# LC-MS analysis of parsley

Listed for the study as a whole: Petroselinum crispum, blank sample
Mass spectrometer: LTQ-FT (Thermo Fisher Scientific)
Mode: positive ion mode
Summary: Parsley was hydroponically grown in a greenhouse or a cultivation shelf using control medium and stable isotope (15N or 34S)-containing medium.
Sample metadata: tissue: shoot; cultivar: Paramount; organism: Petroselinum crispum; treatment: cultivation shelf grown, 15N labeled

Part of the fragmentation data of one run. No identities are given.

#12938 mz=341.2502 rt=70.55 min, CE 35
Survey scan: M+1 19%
strong (>30%): 323.249
medium (5-30%): 135.115 247.274

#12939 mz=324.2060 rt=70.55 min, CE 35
strong (>30%): 268.156

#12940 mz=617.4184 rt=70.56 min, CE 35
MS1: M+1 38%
strong (>30%): 525.511 599.467
medium (5-30%): 207.054 221.103 299.167 391.430 415.420 524.867 581.480 585.424
weak (<5%): 571.270

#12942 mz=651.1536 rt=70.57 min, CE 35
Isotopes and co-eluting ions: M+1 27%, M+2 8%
strong (>30%): 271.061 519.117
medium (5-30%): 373.232 433.086 520.350 521.304 632.689 633.409
weak (<5%): 341.276 607.150

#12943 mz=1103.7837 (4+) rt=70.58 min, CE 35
strong (>30%): 941.460 942.560 1033.365 1070.450 1117.728 1377.385
medium (5-30%): 709.725 793.787 794.456 811.433 812.771 974.256 1027.562 1060.973 1067.507 1156.317 1331.333 1533.980

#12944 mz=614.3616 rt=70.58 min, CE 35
strong (>30%): 595.589 596.463
medium (5-30%): 393.691 396.344 409.927 413.175 452.312 462.213 463.339 510.422 539.475 554.662 568.001 569.206 570.417 572.417 573.241 585.314

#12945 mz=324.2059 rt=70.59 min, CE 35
strong (>30%): 268.170

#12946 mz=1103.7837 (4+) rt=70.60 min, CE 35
strong (>30%): 793.377 941.417 1069.579 1377.040
medium (5-30%): 665.482 775.861 827.811 901.477 942.105 951.587 1019.929 1027.495 1038.499 1070.432 1085.396 1675.631 1733.086 1734.312

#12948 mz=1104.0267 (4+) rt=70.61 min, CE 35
strong (>30%): 941.653 1033.013 1080.297 1376.963 1733.421
medium (5-30%): 429.153 793.404 798.504 811.485 854.591 998.668 1057.700 1058.316 1085.245 1086.211 1117.842 1409.000 1777.698

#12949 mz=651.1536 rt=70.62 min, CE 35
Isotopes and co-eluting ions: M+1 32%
strong (>30%): 271.097 519.192
medium (5-30%): 373.253 433.202 521.223 633.434
weak (<5%): 520.280 565.285 632.612

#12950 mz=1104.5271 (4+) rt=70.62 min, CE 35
strong (>30%): 794.473 812.076 940.839 941.761 1070.042 1156.242 1205.187 1205.795 1371.244 1377.212 1409.135
medium (5-30%): 942.700 1033.368 1070.659 1071.469 1086.270 1382.695 1409.820

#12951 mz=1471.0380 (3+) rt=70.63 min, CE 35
strong (>30%): 933.425 1243.287 1400.739 1519.546
medium (5-30%): 905.817 957.527 1234.534 1291.789 1380.834 1415.953 1435.810 1449.465 1665.220

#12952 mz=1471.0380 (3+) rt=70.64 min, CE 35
strong (>30%): 489.444 798.526 1454.140 1617.494 1675.993
medium (5-30%): 1094.858

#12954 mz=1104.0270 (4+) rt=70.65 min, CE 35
strong (>30%): 941.311 1069.949
medium (5-30%): 639.330 753.638 793.501 811.701 923.424 956.942 1003.413 1071.059 1085.441 1152.772 1178.138 1205.190 1377.360 1407.438 1474.056 1951.234

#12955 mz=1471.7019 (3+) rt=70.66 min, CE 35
strong (>30%): 1159.292 1296.815 1297.740 1347.771 1389.268 1390.478 1452.698 1577.631

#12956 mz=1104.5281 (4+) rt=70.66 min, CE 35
strong (>30%): 942.581 1015.615 1070.802 1081.014 1328.891 1377.364 1991.908
medium (5-30%): 736.365 924.028 941.537 1086.632 1205.225 1235.100 1295.691 1410.997 1459.642 1626.091 1807.173

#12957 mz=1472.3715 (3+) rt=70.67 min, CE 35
strong (>30%): 833.450 1050.010 1378.712 1421.077 1432.451 1436.033 1494.893 1618.704 1989.030
medium (5-30%): 1113.727 1214.749 1408.897

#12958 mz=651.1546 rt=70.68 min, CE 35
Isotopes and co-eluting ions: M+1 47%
strong (>30%): 271.091 519.240
medium (5-30%): 373.222 433.225 521.431 565.264 633.375

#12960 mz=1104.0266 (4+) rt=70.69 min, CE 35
strong (>30%): 941.459
medium (5-30%): 603.351 613.481 793.576 811.370 847.925 955.483 1010.216 1022.574 1085.496 1087.104 1234.477 1334.491 1376.985 1408.445 1590.460 1607.390 1625.415

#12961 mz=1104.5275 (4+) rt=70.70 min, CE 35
strong (>30%): 1022.621 1033.543 1070.269 1155.944 1377.450 1409.277 1626.433
medium (5-30%): 610.092 941.333 942.613 1071.016 1086.399 1205.028 1328.216 1410.093 1426.544 1427.715 1676.559

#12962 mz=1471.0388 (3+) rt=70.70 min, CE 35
strong (>30%): 1170.386 1277.399 1391.689 1400.747 1596.418 1709.650 1900.702
medium (5-30%): 844.202 1053.425 1164.838 1176.895 1385.450 1409.482 1424.696 1453.883 1515.705

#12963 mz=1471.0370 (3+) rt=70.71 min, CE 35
strong (>30%): 1285.097 1448.193
medium (5-30%): 1123.767 1295.305 1379.011 1433.357 1452.975 1456.063 1675.995

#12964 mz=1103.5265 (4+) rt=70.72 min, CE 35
strong (>30%): 613.583 923.035 938.130 940.552 941.466 993.835 1049.648 1059.550 1081.718 1085.812 1091.216 1121.099 1312.846 1732.415
medium (5-30%): 793.423 811.670 825.767 869.643

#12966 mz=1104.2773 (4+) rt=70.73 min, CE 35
strong (>30%): 941.580 1069.964 1084.140 1085.375 1155.919 1426.733
medium (5-30%): 516.335 521.222 637.250 793.461 863.429 866.122 887.590 924.561 990.260 1067.431 1377.307 1618.310

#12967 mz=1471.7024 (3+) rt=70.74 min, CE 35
strong (>30%): 1435.767

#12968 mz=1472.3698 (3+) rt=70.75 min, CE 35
strong (>30%): 1058.698 1123.977 1216.502 1237.997 1286.784 1352.639 1400.584 1410.018 1426.774 1516.155 1577.836 1590.311 1752.216 1824.011 1882.363 1900.841
medium (5-30%): 875.559 1662.183

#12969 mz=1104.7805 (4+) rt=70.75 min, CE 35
strong (>30%): 1070.710 1377.898
medium (5-30%): 942.556 1061.019 1071.810 1073.111 1085.087 1086.444 1205.460 1206.204 1209.468 1253.865 1273.221 1295.096 1295.715 1328.247 1399.883 1677.344

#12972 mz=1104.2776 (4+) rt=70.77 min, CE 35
strong (>30%): 811.733 923.539 941.499 1070.108 1077.750 1085.642 1088.895 1118.427 1327.791 1350.875 1408.897
medium (5-30%): 382.351 573.310 903.844 1076.213 1155.736 1590.008 1851.344

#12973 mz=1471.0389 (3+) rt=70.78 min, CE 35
strong (>30%): 1146.810 1325.417 1352.936 1411.743 1422.712 1444.870 1494.284 1591.275 1620.853
medium (5-30%): 633.222 1258.486 1353.629 1421.561 1741.948

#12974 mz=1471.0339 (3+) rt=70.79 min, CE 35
strong (>30%): 575.219 1409.340 1593.843 1806.856
medium (5-30%): 1300.754 1453.399

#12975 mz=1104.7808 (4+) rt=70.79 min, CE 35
strong (>30%): 1070.680 1156.416 1235.118 1377.694
medium (5-30%): 664.931 942.279 947.370 1033.618 1071.791 1118.506 1206.010 1328.436 1409.685 1410.652 1421.154 1426.868 1427.602 1627.456

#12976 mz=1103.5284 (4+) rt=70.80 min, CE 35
strong (>30%): 940.524 941.377 1015.287 1051.611 1079.939 1233.419 1393.483
medium (5-30%): 437.179 505.773 635.471 793.635 811.433 854.057 969.478 1027.701 1031.737 1144.418 1481.990

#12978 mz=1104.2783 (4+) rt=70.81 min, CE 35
strong (>30%): 793.947 913.263 923.153 941.373 1033.326 1070.594 1085.721 1376.910 1426.840
medium (5-30%): 812.302 971.470 973.704 996.050 1049.365 1083.939 1086.474 1100.039 1258.481

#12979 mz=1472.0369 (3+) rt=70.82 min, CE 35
strong (>30%): 1039.478 1063.204 1599.656 1693.027 1711.342
medium (5-30%): 1455.336 1691.044 1747.468

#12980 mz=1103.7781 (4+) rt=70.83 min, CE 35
strong (>30%): 792.477 941.549 955.825 973.672 991.606 1057.488 1063.591 1069.354 1084.790 1094.683 1375.928 1850.523
medium (5-30%): 591.584 735.495 811.546 1022.644 1065.541 1378.486

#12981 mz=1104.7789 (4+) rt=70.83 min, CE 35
strong (>30%): 1070.647 1205.982 1234.871 1377.706 1378.342
medium (5-30%): 942.587 959.928 1033.382 1034.086 1066.016 1086.254 1117.590 1190.786 1268.060 1328.350 1427.267 1427.938 1794.662

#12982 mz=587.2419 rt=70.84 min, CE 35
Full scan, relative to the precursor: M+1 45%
strong (>30%): 405.214
medium (5-30%): 283.204 305.255 345.179 369.099 377.190 406.253 407.426 514.416 515.330 525.301 543.321 559.510 569.316 571.414 572.338
weak (<5%): 361.258 568.378

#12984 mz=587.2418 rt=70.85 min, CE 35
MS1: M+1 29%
strong (>30%): 405.289 569.295
medium (5-30%): 283.270 305.227 345.232 361.080 369.270 377.300 387.240 404.163 406.323 407.313 514.379 515.412 525.415 543.430 559.425 572.440

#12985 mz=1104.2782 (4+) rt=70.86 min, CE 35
strong (>30%): 941.570 1065.582 1069.946 1078.951 1086.604 1174.414 1352.970
medium (5-30%): 603.526 692.567 793.686 883.320 923.796 973.086 1059.709 1082.455 1156.079 1351.795 1426.119

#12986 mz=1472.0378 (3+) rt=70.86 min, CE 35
strong (>30%): 910.917 995.789 1313.848 1337.558 1404.509 1409.027 1426.017 1447.528 1624.984 1659.107
medium (5-30%): 768.692 989.246 1140.934 1164.717 1412.928 1482.748 1643.918 1658.203

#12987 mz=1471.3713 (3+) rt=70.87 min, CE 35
strong (>30%): 1441.817 1452.994 1453.705
medium (5-30%): 862.305 988.686 1426.540

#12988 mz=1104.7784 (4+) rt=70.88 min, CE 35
strong (>30%): 1070.550 1377.871
medium (5-30%): 1033.486 1060.881 1072.609 1085.092 1118.526 1156.264 1206.033 1235.191 1328.394 1352.568 1401.075 1409.241 1409.994 1415.383 1427.219 1534.281

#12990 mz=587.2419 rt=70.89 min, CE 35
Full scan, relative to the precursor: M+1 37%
strong (>30%): 405.273
medium (5-30%): 283.149 305.135 345.151 369.345 387.283 404.400 406.311 407.325 514.311 515.308 525.378 543.379 559.424 568.561 569.402 571.381 572.350

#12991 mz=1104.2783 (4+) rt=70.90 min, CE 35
strong (>30%): 793.355 941.484
medium (5-30%): 551.192 775.714 873.129 942.486 973.563 1021.678 1037.617 1060.679 1067.222 1237.283 1249.550 1377.466 1382.191 1409.496 1426.864 1590.386

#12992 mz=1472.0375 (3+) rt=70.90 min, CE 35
strong (>30%): 604.736 874.677 944.255 1035.511 1058.701 1112.023 1400.111 1453.916 1812.674
medium (5-30%): 1091.358 1153.188 1346.929 1360.601 1366.159

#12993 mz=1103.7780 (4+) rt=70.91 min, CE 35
strong (>30%): 941.442 1085.417
medium (5-30%): 653.695 779.404 783.586 869.047 871.364 923.524 937.314 955.365 1043.732 1057.072 1059.498 1079.930 1117.286 1120.899 1412.461 1675.140

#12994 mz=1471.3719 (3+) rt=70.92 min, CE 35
strong (>30%): 699.342 1393.982 1452.795 1990.297
medium (5-30%): 1167.281 1450.994

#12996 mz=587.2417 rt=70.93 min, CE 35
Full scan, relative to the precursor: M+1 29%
strong (>30%): 405.296 569.358
medium (5-30%): 283.148 305.188 345.235 359.237 361.267 369.406 377.353 406.246 407.301 514.421 515.387 525.309 543.387 559.399 571.356 572.358

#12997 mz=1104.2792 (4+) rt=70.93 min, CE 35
strong (>30%): 941.496 1070.164 1117.831 1234.306
medium (5-30%): 793.416 905.844 923.316 965.551 976.414 1032.779 1049.573 1072.230 1074.397 1204.592 1286.389 1377.231 1409.581 1426.456

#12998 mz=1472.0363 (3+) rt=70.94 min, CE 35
strong (>30%): 1143.650 1295.107 1449.222 1605.029 1626.767 1667.864 1979.715 1980.431
medium (5-30%): 741.590 1027.673 1254.736 1275.389 1453.326

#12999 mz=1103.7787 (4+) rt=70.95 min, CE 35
strong (>30%): 793.581 941.437 955.543 973.676 1059.763 1069.802 1085.263
medium (5-30%): 779.609 865.857 923.327 927.230 1001.805 1067.655 1073.579 1083.568 1085.869 1321.447 1376.472

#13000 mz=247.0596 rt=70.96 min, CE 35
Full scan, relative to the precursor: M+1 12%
strong (>30%): 232.024

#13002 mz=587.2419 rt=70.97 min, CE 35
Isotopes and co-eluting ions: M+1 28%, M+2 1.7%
strong (>30%): 405.227 569.403
medium (5-30%): 283.148 305.194 345.245 369.195 377.233 406.287 514.384 515.406 525.439 543.367 559.376 568.429 571.314 572.332
weak (<5%): 387.320 407.398

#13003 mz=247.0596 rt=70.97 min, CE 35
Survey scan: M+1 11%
strong (>30%): 232.010

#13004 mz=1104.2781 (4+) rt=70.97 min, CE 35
strong (>30%): 793.406 941.582 1070.052
medium (5-30%): 535.233 707.428 857.311 865.714 893.878 905.952 912.357 955.497 1049.264 1060.966 1067.280 1085.702 1116.652 1409.805 1785.042

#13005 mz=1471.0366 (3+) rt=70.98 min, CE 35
strong (>30%): 768.258 1277.702 1366.638 1400.290 1409.407 1452.603 1594.842 1727.096

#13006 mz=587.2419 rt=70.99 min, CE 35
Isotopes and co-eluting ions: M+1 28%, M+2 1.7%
strong (>30%): 405.274 406.285
medium (5-30%): 283.104 305.148 345.286 377.344 387.222 407.253 514.295 515.408 525.356 543.388 559.357 560.393 569.404 570.407 572.376
weak (<5%): 369.219

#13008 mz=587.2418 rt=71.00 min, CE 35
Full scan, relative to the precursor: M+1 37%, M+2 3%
strong (>30%): 405.276 569.353
medium (5-30%): 283.188 305.105 345.239 359.285 361.269 369.330 406.273 407.371 514.368 515.354 525.314 543.460 559.376 568.473 571.442 572.388

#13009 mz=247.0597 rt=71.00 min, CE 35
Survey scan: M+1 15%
strong (>30%): 231.971

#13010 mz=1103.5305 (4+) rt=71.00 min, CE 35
strong (>30%): 793.614 941.593
medium (5-30%): 811.799 923.417 955.310 973.480 1065.696 1067.513 1069.941 1085.561 1204.807 1234.015 1294.800 1295.615 1333.348 1340.808 1522.876 1566.659

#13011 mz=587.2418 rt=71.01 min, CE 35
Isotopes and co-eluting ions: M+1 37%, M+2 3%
strong (>30%): 405.252 406.284
medium (5-30%): 283.160 305.209 345.245 361.223 369.227 377.298 387.197 407.363 514.373 515.471 525.374 543.396 559.417 569.338 570.351 572.241

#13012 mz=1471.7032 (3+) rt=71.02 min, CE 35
strong (>30%): 975.467 1205.199 1294.370 1361.714 1411.197
medium (5-30%): 875.249 976.785 1435.723 1453.706 1523.127

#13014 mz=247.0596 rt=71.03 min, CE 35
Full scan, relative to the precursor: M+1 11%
strong (>30%): 232.024

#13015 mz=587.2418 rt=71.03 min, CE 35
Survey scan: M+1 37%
strong (>30%): 405.320 569.381
medium (5-30%): 283.280 305.166 345.291 369.277 377.286 387.233 404.447 406.229 407.339 514.372 515.444 525.445 543.439 559.439 571.408 572.381

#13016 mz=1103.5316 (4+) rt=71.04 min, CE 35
strong (>30%): 793.539 941.458 1070.358
medium (5-30%): 811.617 866.107 923.386 955.783 973.544 991.490 1033.312 1065.989 1085.341 1155.706 1234.388 1377.324 1408.764 1409.795 1426.629

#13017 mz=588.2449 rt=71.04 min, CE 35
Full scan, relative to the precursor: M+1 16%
strong (>30%): 405.264 406.313
medium (5-30%): 283.080 305.217 345.236 369.225 377.260 387.243 407.397 514.419 515.404 525.376 543.412 559.392 560.449 569.364 570.409 572.433

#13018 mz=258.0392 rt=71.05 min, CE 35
strong (>30%): 217.070 239.122 240.149
medium (5-30%): 76.936 131.152 157.173 161.078 171.199 179.129 221.167 229.030 230.194 240.983 242.071 246.252 248.047 248.947 251.129

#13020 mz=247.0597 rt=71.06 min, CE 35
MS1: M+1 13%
strong (>30%): 231.937

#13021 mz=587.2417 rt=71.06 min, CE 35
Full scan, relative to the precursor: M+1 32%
strong (>30%): 405.294 569.399
medium (5-30%): 283.217 305.128 345.228 369.269 387.266 404.489 406.227 407.309 514.357 515.421 525.335 543.361 551.368 559.427 568.484 572.376

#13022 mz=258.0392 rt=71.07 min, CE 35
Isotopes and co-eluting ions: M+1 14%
strong (>30%): 217.026 229.181 239.140 240.193 251.140
medium (5-30%): 129.017 131.061 142.951 173.089 179.080 187.187 191.987 200.109 214.093 215.173 222.252 230.184 241.179

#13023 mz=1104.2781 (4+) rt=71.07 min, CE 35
strong (>30%): 793.512 941.398 1085.341
medium (5-30%): 775.643 859.760 887.606 895.130 905.675 942.608 951.828 1018.493 1071.651 1156.301 1327.755 1352.449 1371.122 1816.130 1852.064

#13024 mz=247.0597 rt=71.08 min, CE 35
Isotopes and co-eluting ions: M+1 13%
strong (>30%): 232.026
medium (5-30%): 233.028

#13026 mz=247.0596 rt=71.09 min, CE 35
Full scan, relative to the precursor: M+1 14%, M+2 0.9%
strong (>30%): 232.000

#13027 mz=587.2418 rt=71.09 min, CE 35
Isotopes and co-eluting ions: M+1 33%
strong (>30%): 405.271
medium (5-30%): 283.190 305.206 345.282 377.248 387.353 404.420 406.294 407.364 513.360 514.326 515.456 525.396 543.476 559.418 568.472 569.400 572.379
